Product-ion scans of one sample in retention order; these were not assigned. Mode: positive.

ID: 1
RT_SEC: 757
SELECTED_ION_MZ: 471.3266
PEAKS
(130.1615, 0.099); (155.0672, 0.110); (158.9630, 0.135); (167.9208, 0.157);
(172.1173, 0.132); (174.0133, 0.146); (176.0665, 0.135); (189.1641, 0.101);
(212.2426, 0.148); (228.2027, 0.137); (272.9727, 0.112); (311.0852, 0.114);
(368.3508, 0.103); (371.1642, 0.121); (371.2370, 0.177); (425.2868, 0.119);
(427.2651, 0.110); (471.3267, 1.000)

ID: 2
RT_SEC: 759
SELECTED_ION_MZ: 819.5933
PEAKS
(191.0032, 0.161); (215.1427, 0.139); (221.1380, 0.141); (236.1354, 0.141);
(270.9781, 0.164); (313.1081, 0.177); (316.1441, 0.136); (393.2799, 0.143);
(423.2026, 0.139); (582.3618, 0.132); (671.2241, 0.150); (707.4764, 0.175);
(751.0833, 0.141); (786.0396, 0.150); (816.5660, 0.146); (817.4835, 0.186);
(817.5685, 0.300); (819.5873, 1.000)

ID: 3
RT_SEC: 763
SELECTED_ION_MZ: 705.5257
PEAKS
(175.1353, 0.107); (226.9515, 0.077); (261.1844, 0.097); (262.2004, 0.069);
(279.1953, 0.068); (281.2226, 0.062); (304.1512, 0.077); (304.2067, 0.071);
(325.1985, 0.142); (378.2610, 0.069); (434.2926, 0.080); (479.2597, 0.096);
(591.3901, 0.076); (645.5039, 0.255); (646.5005, 0.115); (702.5325, 0.112);
(703.5126, 0.269); (705.5289, 1.000)

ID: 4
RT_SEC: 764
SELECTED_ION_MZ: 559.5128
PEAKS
(82.9472, 0.202); (90.9733, 0.199); (130.0732, 0.177); (181.9532, 0.180);
(207.1359, 0.171); (216.9147, 0.161); (226.9761, 0.217); (281.2921, 0.180);
(300.1421, 0.171); (311.2921, 0.186); (324.8306, 0.161); (336.9846, 0.255);
(390.9574, 0.177); (467.0775, 0.202); (548.8315, 0.205); (557.3497, 0.193);
(557.4299, 0.233); (559.5087, 1.000)

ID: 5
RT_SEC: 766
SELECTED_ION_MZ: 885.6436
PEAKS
(218.9146, 0.102); (226.8832, 0.144); (229.0503, 0.098); (279.9699, 0.094);
(311.2534, 0.114); (347.0020, 0.102); (392.1570, 0.094); (394.8978, 0.109);
(448.9585, 0.100); (488.9948, 0.098); (521.4891, 0.102); (527.9554, 0.124);
(623.3858, 0.103); (682.7945, 0.096); (691.5147, 0.102); (883.6100, 0.120);
(883.9903, 0.135); (885.6434, 1.000)

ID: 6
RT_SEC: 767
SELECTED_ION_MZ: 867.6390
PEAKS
(117.0898, 0.108); (200.1209, 0.139); (226.9498, 0.100); (283.1523, 0.107);
(293.7159, 0.112); (388.8574, 0.101); (430.2907, 0.098); (431.2837, 0.113);
(445.2555, 0.191); (486.3505, 0.201); (492.8929, 0.112); (574.4493, 0.107);
(575.4170, 0.177); (596.9495, 0.098); (635.0145, 0.107); (863.5068, 0.117);
(865.5918, 0.271); (867.6393, 1.000)

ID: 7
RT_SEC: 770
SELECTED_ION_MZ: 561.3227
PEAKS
(150.1391, 0.099); (158.9810, 0.137); (201.1578, 0.143); (207.1080, 0.137);
(274.8852, 0.137); (310.3014, 0.105); (329.7266, 0.139); (388.2904, 0.139);
(489.8938, 0.095); (491.9772, 0.095); (515.3217, 0.279); (517.8386, 0.137);
(545.5085, 0.130); (552.3084, 0.101); (559.3845, 0.887); (559.5160, 0.227);
(559.6395, 0.101); (561.3229, 1.000)

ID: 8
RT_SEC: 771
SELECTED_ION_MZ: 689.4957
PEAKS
(131.0798, 0.141); (203.0371, 0.122); (221.1417, 0.116); (240.0533, 0.135);
(241.0739, 0.149); (313.6968, 0.158); (322.1968, 0.127); (518.5399, 0.135);
(537.3926, 0.247); (579.3652, 0.118); (619.4781, 0.137); (686.4365, 0.143);
(686.5006, 0.151); (686.7819, 0.122); (686.8288, 0.131); (687.3864, 0.118);
(687.5948, 0.131); (689.4996, 1.000)

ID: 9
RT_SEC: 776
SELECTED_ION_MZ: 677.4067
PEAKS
(157.1016, 0.172); (157.1365, 0.145); (181.0457, 0.150); (191.0696, 0.137);
(242.1088, 0.198); (279.1730, 0.165); (311.1000, 0.160); (397.3916, 0.150);
(421.4388, 0.137); (449.8026, 0.145); (537.3914, 0.295); (538.4046, 0.308);
(539.4040, 0.308); (567.3528, 0.155); (631.4193, 0.193); (673.6331, 0.155);
(675.5544, 0.198); (677.4016, 1.000)

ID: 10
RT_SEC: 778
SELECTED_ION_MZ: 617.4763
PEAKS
(149.1403, 0.110); (156.1420, 0.156); (177.0143, 0.135); (209.9393, 0.114);
(213.1080, 0.118); (233.1530, 0.135); (296.1454, 0.147); (312.1476, 0.114);
(330.1902, 0.151); (395.9287, 0.118); (505.3510, 0.193); (506.3648, 0.131);
(557.4680, 0.158); (558.4385, 0.118); (575.4355, 0.122); (615.5775, 0.353);
(615.6866, 0.116); (617.4804, 1.000)

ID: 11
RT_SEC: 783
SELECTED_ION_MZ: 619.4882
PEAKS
(133.0855, 0.084); (228.0920, 0.093); (243.2821, 0.072); (274.1272, 0.075);
(359.2214, 0.082); (368.2103, 0.086); (382.2924, 0.070); (385.3301, 0.070);
(393.2164, 0.083); (413.1625, 0.083); (505.3502, 0.145); (506.3424, 0.096);
(507.3715, 0.160); (573.3673, 0.089); (617.4051, 0.105); (617.4702, 0.488);
(617.9691, 0.152); (619.4881, 1.000)

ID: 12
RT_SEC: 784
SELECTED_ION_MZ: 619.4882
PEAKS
(133.1015, 0.148); (158.9647, 0.157); (176.0596, 0.143); (218.9120, 0.107);
(382.1366, 0.107); (385.2244, 0.129); (393.2290, 0.112); (488.9558, 0.138);
(505.3465, 0.208); (507.3716, 0.126); (537.3987, 0.255); (538.4265, 0.157);
(573.3634, 0.112); (575.4412, 0.141); (616.5806, 0.193); (617.4745, 0.890);
(617.8957, 0.112); (619.4857, 1.000)

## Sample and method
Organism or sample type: Achromobacter xylosoxidans
MS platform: maXis
Preparation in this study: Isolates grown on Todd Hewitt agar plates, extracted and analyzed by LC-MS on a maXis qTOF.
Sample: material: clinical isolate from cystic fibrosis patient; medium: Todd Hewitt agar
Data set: CF Strains Todd Hewitt Agar
